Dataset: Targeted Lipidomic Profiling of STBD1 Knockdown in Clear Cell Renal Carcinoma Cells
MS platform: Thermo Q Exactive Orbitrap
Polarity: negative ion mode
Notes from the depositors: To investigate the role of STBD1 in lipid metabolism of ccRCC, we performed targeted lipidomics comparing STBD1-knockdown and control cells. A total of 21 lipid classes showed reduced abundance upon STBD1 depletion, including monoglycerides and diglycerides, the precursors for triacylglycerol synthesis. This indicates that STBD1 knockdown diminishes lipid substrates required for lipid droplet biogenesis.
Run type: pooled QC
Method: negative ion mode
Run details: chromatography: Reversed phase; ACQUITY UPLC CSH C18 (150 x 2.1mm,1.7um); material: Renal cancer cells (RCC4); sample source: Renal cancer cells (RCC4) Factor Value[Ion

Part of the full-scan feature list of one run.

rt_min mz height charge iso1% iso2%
0.07 241.8988 2.4e5 - - -
0.29 207.8364 3.7e5 - - -
0.29 205.8393 3.4e5 - - -
0.34 225.7981 2.6e5 - - -
0.36 227.7952 2.1e5 - - -
0.39 242.9057 3.0e5 1 25 7
0.47 215.8456 3.7e5 - - -
0.50 200.8512 1.2e6 - - -
0.50 299.7765 8.7e5 - - -
0.50 201.8489 3.7e5 1 12 -
0.52 401.8809 2.4e5 1 43 13
0.55 200.8584 5.4e6 - - -
0.55 417.8760 1.2e6 1 42 15
0.55 443.8235 6.2e5 1 32 67
0.55 300.7844 5.7e5 - - -
0.55 259.9006 4.2e5 - - -
0.55 202.8570 3.6e5 1 7 -
0.55 567.8296 3.2e5 1 46 47
0.55 300.7766 3.0e5 - - -
0.55 301.7845 2.2e5 - - -
0.58 258.9007 1.9e6 - - -
0.58 201.8586 1.4e6 - - -
0.58 326.8884 2.4e5 - - -
0.66 340.9403 5.8e5 1 27 7
0.71 297.7334 1.1e6 - - -
0.71 319.8172 1.0e6 - - -
0.71 321.8142 9.1e5 - - -
0.71 261.7752 4.8e5 - - -
0.74 212.9104 1.1e6 - - -
0.74 216.8534 5.3e5 - - -
0.76 267.0736 3.5e7 1 11 1
0.76 243.0621 8.9e6 - - -
0.76 282.0844 1.4e6 1 14 -
0.76 242.0798 4.7e5 - - -
0.76 214.0481 4.1e5 - - -
0.76 208.0647 3.5e5 - - -
0.76 268.0705 2.9e5 - - -
0.76 244.1300 2.5e5 - - -
0.79 335.0611 1.7e6 - - -
0.79 289.0680 7.9e5 - - -
0.79 225.0612 7.4e5 - - -
0.79 403.0474 7.2e5 - - -
0.79 333.0928 6.5e5 - - -
0.79 248.0540 6.3e5 - - -
0.79 302.1011 4.1e5 - - -
0.79 271.0058 2.3e5 - - -
0.79 201.1240 2.1e5 - - -
0.81 248.9605 3.6e6 - - -
0.81 316.9480 3.5e6 - - -
0.81 277.0737 3.1e6 1 8 -
0.81 213.0489 8.5e5 - - -
0.81 201.0376 8.1e5 - - -
0.81 276.0774 7.9e5 - - -
0.81 468.8969 5.4e5 - - -
0.81 277.1228 4.9e5 - - -
0.81 360.9744 3.4e5 - - -
0.81 292.9870 3.2e5 - - -
0.81 304.0028 2.5e5 - - -
0.81 458.8682 2.4e5 - - -
0.81 247.0630 2.4e5 - - -
0.81 390.8807 2.3e5 - - -
0.81 611.3121 2.3e5 1 30 -
0.81 394.0995 2.1e5 - - -
0.81 495.1415 2.0e5 - - -
0.84 332.9221 4.3e5 - - -
0.84 270.9893 4.0e5 - - -
0.84 226.9627 2.8e5 - - -
0.84 447.1346 2.4e5 - - -
0.84 242.0468 2.0e5 - - -
0.86 243.9681 1.7e6 - - -
0.89 242.1762 4.4e5 1 15 -
0.97 420.2510 1.4e6 1 21 3
0.97 374.2453 9.4e5 1 22 -
0.97 534.2284 9.2e5 1 37 9
0.97 457.2450 3.1e5 - - -
0.97 251.0598 2.6e5 - - -
1.00 265.1482 5.1e6 1 13 4
1.00 513.1227 2.0e6 1 37 8
1.00 835.3887 9.3e5 1 52 18
1.00 459.2031 9.2e5 1 21 6
1.00 309.1714 3.0e5 - - -
1.00 449.1743 2.9e5 1 31 40
1.00 558.1198 2.4e5 1 29 -
1.00 496.1199 2.1e5 1 43 -
1.02 293.1763 4.3e6 1 19 2
1.02 236.1053 8.0e5 1 12 -
1.02 221.1545 4.7e5 1 15 -
1.05 356.9146 2.2e6 1 24 12
1.05 431.1844 1.5e6 1 22 2
1.05 239.1288 4.0e5 - - -
1.05 325.0788 3.3e5 - - -
1.05 238.8147 2.3e5 - - -
1.05 393.1016 2.3e5 1 25 -
1.05 354.9201 2.2e5 1 12 -
1.08 340.9405 8.2e5 1 25 5
1.16 666.0605 1.5e6 1 47 13
1.24 200.8585 1.3e6 - - -
1.24 258.9009 4.2e5 - - -
1.24 201.8587 3.3e5 - - -
1.26 325.1847 2.5e5 1 17 7
1.29 653.3022 2.5e5 1 35 9
1.37 524.2789 2.0e5 1 30 -
1.43 500.2791 3.5e5 1 31 6
1.45 339.2003 2.3e5 1 22 6
1.51 528.2740 2.5e5 1 26 6
1.80 540.3312 7.1e5 1 26 4
1.85 478.2942 4.7e5 1 25 -
1.85 566.3468 4.4e5 1 29 -
1.88 573.3906 1.2e7 1 31 6
1.88 572.3846 8.0e5 - - -
1.88 641.3781 6.5e5 1 33 7
1.88 513.3691 4.6e5 1 27 -
1.88 709.3655 2.4e5 1 41 9
1.90 599.3207 3.7e5 1 34 9
1.93 485.3382 3.7e6 1 24 4
1.93 484.3319 2.4e5 - - -
1.96 506.2891 3.1e5 1 34 -
2.01 795.2747 6.7e5 1 51 16
2.01 671.2685 3.4e5 1 36 31
2.12 436.2841 6.9e5 1 23 -
2.52 568.3630 5.7e5 1 29 7
2.66 480.3103 4.8e5 1 24 4
2.66 327.1275 3.6e5 1 8 3
2.81 667.5341 3.7e5 1 43 -
2.81 429.1957 2.1e5 1 28 -
3.07 464.3153 4.9e5 1 27 5
3.49 396.2185 2.8e5 1 29 -
3.51 465.3050 8.2e5 1 29 3
3.91 355.1585 3.6e6 1 16 2
3.91 610.3911 8.1e5 1 43 10
3.91 374.1324 7.4e5 1 22 32
3.91 400.1562 5.0e5 1 24 3
3.91 384.1613 3.0e5 1 26 -
3.91 378.9186 2.5e5 1 6 -
3.91 353.1640 2.2e5 1 14 -
3.91 235.9259 2.1e5 - - -
3.91 452.9232 2.0e5 1 11 -
3.91 446.9063 2.0e5 1 13 -
3.93 594.3962 8.4e5 1 43 13
3.93 293.1762 4.3e5 1 21 -
3.93 316.9481 2.4e5 1 6 -
3.93 248.9605 2.2e5 1 5 -
3.93 649.3898 2.0e5 1 45 -
4.12 381.1742 5.8e5 1 18 4
4.15 723.5962 6.8e5 1 48 12
4.15 457.2267 2.2e5 1 30 -
5.31 443.2480 2.3e5 1 34 12
5.45 865.5032 5.8e5 1 54 -
5.58 520.9104 2.9e5 1 6 -
5.61 383.1897 4.1e6 1 23 3
5.61 402.1636 9.9e5 1 25 35
5.61 666.4536 6.9e5 1 53 15
5.61 293.1761 6.6e5 1 17 -
5.61 650.4587 5.1e5 1 41 -
5.61 316.9480 4.8e5 1 5 -
5.61 452.9230 4.5e5 1 7 -
5.61 384.9355 3.9e5 1 6 -
5.61 248.9605 3.8e5 1 5 -
5.61 461.1446 3.7e5 1 23 42
5.61 473.2828 3.4e5 1 23 -
5.61 378.9185 3.2e5 1 8 -
5.61 283.2643 3.2e5 1 18 -
5.61 428.1874 3.1e5 1 35 -
5.61 459.1440 2.8e5 - - -
5.61 235.9258 2.7e5 - - -
5.61 242.9433 2.6e5 - - -
5.61 458.1453 2.6e5 - - -
5.61 446.9061 2.5e5 1 16 -
5.61 455.1460 2.5e5 1 21 63
5.61 514.8931 2.4e5 1 12 -
5.61 588.8980 2.4e5 1 16 -
5.61 381.1952 2.2e5 1 25 -
5.61 582.8811 2.1e5 - - -
5.61 310.9312 2.0e5 - - -
5.84 915.5998 2.2e5 1 70 27
5.87 505.3330 2.4e5 1 34 7
6.42 793.5033 3.3e5 1 48 -
6.58 819.5189 2.2e6 1 47 -
6.58 1354.7854 1.5e6 1 80 32
6.58 1422.7730 3.2e5 1 82 31
6.58 887.5064 2.5e5 1 46 -
6.68 1151.7060 1.8e6 1 59 24
6.68 1219.6934 4.1e5 1 61 25
6.68 1287.6811 2.0e5 1 54 26
6.85 719.5350 7.7e5 1 37 10
6.90 821.5339 2.8e5 1 59 21
6.96 907.5348 3.4e5 1 51 17
6.98 1356.8004 3.2e5 1 78 36
7.01 722.4982 9.5e5 1 42 10
7.04 745.5507 1.1e6 1 44 11
7.04 813.5379 2.0e5 1 57 11
7.07 526.4479 6.8e5 1 50 13
7.07 516.4191 5.9e5 1 45 24
7.07 1153.7217 3.9e5 1 63 23
7.12 857.5189 7.7e5 1 54 16
7.12 833.5186 4.6e5 1 48 16
7.20 748.5136 7.1e5 1 37 11
7.20 951.5217 4.6e5 1 60 19
7.20 1019.5092 2.8e5 1 46 15
7.23 883.5345 4.0e6 1 52 17
7.28 716.5322 7.7e5 1 42 12
7.28 909.5503 4.6e5 1 55 20
7.28 706.5033 3.6e5 1 42 34
7.31 721.5506 2.4e5 1 46 9
7.39 859.5349 3.9e5 1 56 16
7.47 742.5480 5.3e5 1 43 11
7.47 732.5191 2.6e5 1 36 32
7.50 883.5347 8.7e5 1 51 -
7.50 733.5508 4.4e5 1 43 11
7.53 828.5630 2.4e6 1 48 11
7.53 896.5502 3.2e5 1 50 -
7.53 821.5349 3.0e5 1 50 -
7.66 824.5456 1.1e6 1 49 -
7.66 747.5185 1.1e6 1 48 -
7.69 885.5503 1.1e6 1 52 16
7.69 871.5348 2.4e5 1 52 -
7.69 847.5339 2.1e5 1 44 -
7.75 753.5419 8.0e5 1 41 12
7.75 850.5609 7.6e5 - - -
7.75 718.5480 2.4e5 1 33 -
7.75 897.5507 2.3e5 1 53 -
7.77 762.5307 2.2e5 1 54 17
7.80 800.5456 4.6e5 1 44 15
7.80 841.5214 2.4e5 1 57 32
7.83 773.5342 2.3e6 1 52 -
7.83 1068.6684 2.2e6 1 56 22
7.83 1136.6562 4.6e5 1 69 -
7.83 1058.6398 3.7e5 1 64 54
7.83 1179.7371 2.1e5 - - -
7.85 737.5919 6.4e5 1 58 -
7.88 727.5629 4.2e5 - - -
7.91 740.5466 1.8e7 1 44 12
7.91 808.5344 2.0e6 1 42 12
7.91 739.5408 1.1e6 - - -
7.91 876.5210 7.5e5 1 53 13
7.91 736.4923 6.7e5 1 43 11
7.91 730.5473 5.8e5 1 40 -
7.91 944.5087 4.5e5 1 43 -
7.91 720.5189 4.0e5 - - -
7.91 798.5043 2.9e5 1 28 51
7.93 762.5732 3.5e5 1 37 -
7.96 909.5501 2.3e6 1 52 19
7.96 977.5373 2.6e5 - - -
7.99 809.5158 3.9e5 1 47 16
8.01 762.5074 1.7e6 1 46 12
8.01 830.4950 3.1e5 1 64 -
8.01 788.5460 2.1e5 1 37 -
8.07 903.5222 3.2e5 1 59 16
8.07 951.5281 2.5e5 - - -
8.10 747.5661 1.2e7 1 44 12
8.10 906.6161 4.6e6 1 55 17
8.10 815.5537 1.8e6 1 44 16
8.10 850.5606 9.8e5 1 56 -
8.10 974.6032 8.4e5 1 55 16
8.10 883.5407 7.1e5 1 47 -
8.10 896.5879 5.9e5 1 54 46
8.10 687.5440 5.5e5 1 34 9
8.10 860.6110 4.8e5 1 59 -
8.10 805.5249 2.4e5 - - -
8.10 1450.1339 2.1e5 1 84 -
8.13 835.5345 5.9e6 1 44 13
8.13 873.5497 2.1e5 - - -
8.15 834.5296 1.5e6 - - -
8.15 737.5374 7.3e5 1 40 -
8.15 383.3531 3.4e5 1 28 -
8.15 775.5399 3.0e5 - - -
8.15 265.1479 2.9e5 - - -
8.15 856.5106 2.8e5 1 48 -
8.15 937.5818 2.4e5 - - -
8.15 747.5218 2.0e5 - - -
8.18 876.5758 7.2e5 1 56 -
8.18 799.5501 6.6e5 - - -
8.18 761.5329 4.3e5 1 36 -
8.18 738.5084 3.1e5 1 48 100
8.18 505.3507 3.1e5 - - -
8.21 861.5499 9.7e6 1 50 15
8.21 750.5293 4.7e6 1 44 12
8.21 293.1761 8.0e5 - - -
8.21 760.5580 7.1e5 1 40 -
8.21 818.5169 5.8e5 1 39 -
8.21 473.2827 3.9e5 1 30 -
8.21 929.5373 3.6e5 1 64 -
8.21 772.6095 3.5e5 1 41 -
8.23 885.5500 2.8e7 1 51 17
8.23 782.6381 8.7e6 1 48 13
8.23 585.3292 2.1e6 1 48 18
8.23 953.5375 1.4e6 1 52 15
8.23 850.6253 9.2e5 1 49 17
8.23 1021.5241 3.5e5 1 59 -
8.23 918.6129 3.2e5 1 61 -
8.26 911.5656 3.0e6 1 57 18
8.26 781.6322 4.0e5 - - -
8.26 722.6162 3.5e5 1 57 -
8.26 1070.6853 2.8e5 1 63 -
8.29 561.5229 1.3e6 1 34 -
8.29 551.4942 4.4e5 1 30 -
8.29 659.5136 3.0e5 1 43 -
8.29 773.5811 2.4e5 1 43 -
8.29 979.5529 2.2e5 - - -
8.31 571.4695 2.1e5 - - -
8.34 554.4790 2.4e6 1 38 9
8.34 844.5323 1.2e6 1 46 15
8.34 544.4504 8.3e5 1 37 30
8.34 810.5659 5.3e5 1 47 13
8.34 912.5203 5.0e5 1 42 16
8.34 980.5070 2.4e5 1 53 -
8.37 776.5450 1.1e7 1 47 12
8.37 760.5137 1.6e6 1 41 79
8.37 766.5154 2.4e5 1 50 43
8.42 826.5609 2.3e6 1 52 12
8.42 894.5477 2.4e5 1 49 -
8.42 836.5818 2.2e5 1 63 -
8.45 720.4976 8.0e6 1 48 11
8.45 747.5180 2.2e6 1 43 12
8.45 788.4854 8.3e5 1 40 -
8.45 810.5299 5.6e5 1 56 -
8.45 856.4719 2.4e5 1 51 -
8.48 788.5245 1.8e6 1 45 17
8.48 856.5119 2.4e5 - - -
8.50 734.5346 4.6e6 1 45 38
8.50 580.4950 3.6e6 1 45 9
8.50 852.5763 1.9e6 1 52 17
8.50 858.5409 1.1e6 1 53 -
8.50 570.4661 7.4e5 1 45 50
8.50 836.5445 6.1e5 1 65 16
8.50 597.4850 3.9e5 - - -
8.50 1420.0631 3.1e5 1 68 -
8.53 744.5637 2.9e7 1 46 13
8.53 812.5513 2.5e6 1 48 14
8.53 746.5146 1.8e6 - - -
8.53 761.5531 1.5e6 1 42 11
8.53 698.5577 1.4e6 1 45 12
8.53 908.6323 9.4e5 1 48 -
8.53 783.5733 4.5e5 1 49 -
8.53 880.5388 2.9e5 1 54 -
8.55 749.5815 5.9e6 1 45 10
8.55 878.5918 7.0e5 1 48 17
8.55 817.5694 6.3e5 1 44 -
8.55 773.5341 4.0e5 1 51 -
8.55 689.5595 2.5e5 1 49 -
8.58 802.5609 7.4e6 1 46 13
8.58 792.5322 2.0e5 1 42 37
8.61 786.5298 1.2e6 1 49 -
8.61 870.5482 8.0e5 1 52 15
8.61 938.5365 3.5e5 1 51 -
8.64 688.4925 1.1e6 1 40 9
8.64 722.5131 1.0e6 1 47 12
8.66 887.5660 5.7e6 1 50 15
8.66 955.5544 4.9e5 1 56 15
8.66 849.5501 4.7e5 1 50 14
8.69 738.5084 1.6e6 1 47 11
8.69 806.4962 2.3e5 1 39 -
8.69 770.5799 2.1e5 1 45 -
8.72 828.5766 4.6e6 1 47 15
8.72 775.5500 8.5e5 - - -
8.72 896.5640 5.7e5 1 50 15
8.72 875.5658 3.1e5 1 48 14
8.72 964.5508 2.2e5 1 58 -
8.72 761.5827 2.1e5 1 54 20
8.74 714.5083 2.2e6 1 42 12
8.74 556.4950 5.2e5 - - -
8.74 782.4962 3.0e5 1 40 14
8.74 749.5336 2.8e5 - - -
8.77 764.5223 4.3e6 1 46 11
8.77 832.5101 5.8e5 1 53 -
8.77 734.5376 3.1e5 - - -
8.77 900.4976 2.3e5 1 52 -
8.80 790.5368 6.6e5 1 50 -
8.80 836.5811 5.9e5 1 50 -
8.82 1173.7609 7.9e5 1 81 -
8.82 933.5792 5.5e5 - - -
8.82 855.5602 2.4e5 - - -
8.85 865.5918 2.1e6 1 54 13
8.85 787.5755 4.5e5 - - -
8.85 737.5841 4.4e5 1 73 -
8.85 1619.2000 2.0e5 - - -
8.88 797.6046 3.6e7 1 45 13
8.88 796.5987 2.3e6 - - -
8.88 1175.7755 1.1e6 1 73 25
8.88 1550.2094 5.8e5 1 87 50
8.88 1499.1178 3.0e5 1 75 -
8.88 619.5651 2.2e5 - - -
8.88 882.4887 2.2e5 - - -
8.91 575.5387 9.1e7 1 37 7
8.91 746.5134 1.1e7 1 44 13
8.91 565.5099 8.8e6 1 32 31
8.91 574.5327 6.2e6 - - -
8.91 529.5329 2.7e6 1 37 7
8.91 592.5289 1.3e6 1 38 11
8.91 643.5263 7.6e5 1 43 -
8.91 1068.0592 7.4e5 1 82 -
8.91 674.4554 6.2e5 1 41 -
8.91 614.5498 6.2e5 1 37 -
8.91 814.5009 5.6e5 1 49 -
8.91 1277.0537 3.4e5 - - -
8.91 434.7825 3.0e5 - - -
8.91 810.5652 3.0e5 1 49 -
8.91 823.7176 2.6e5 - - -
8.91 573.5261 2.2e5 - - -
8.93 790.5618 2.7e6 1 49 12
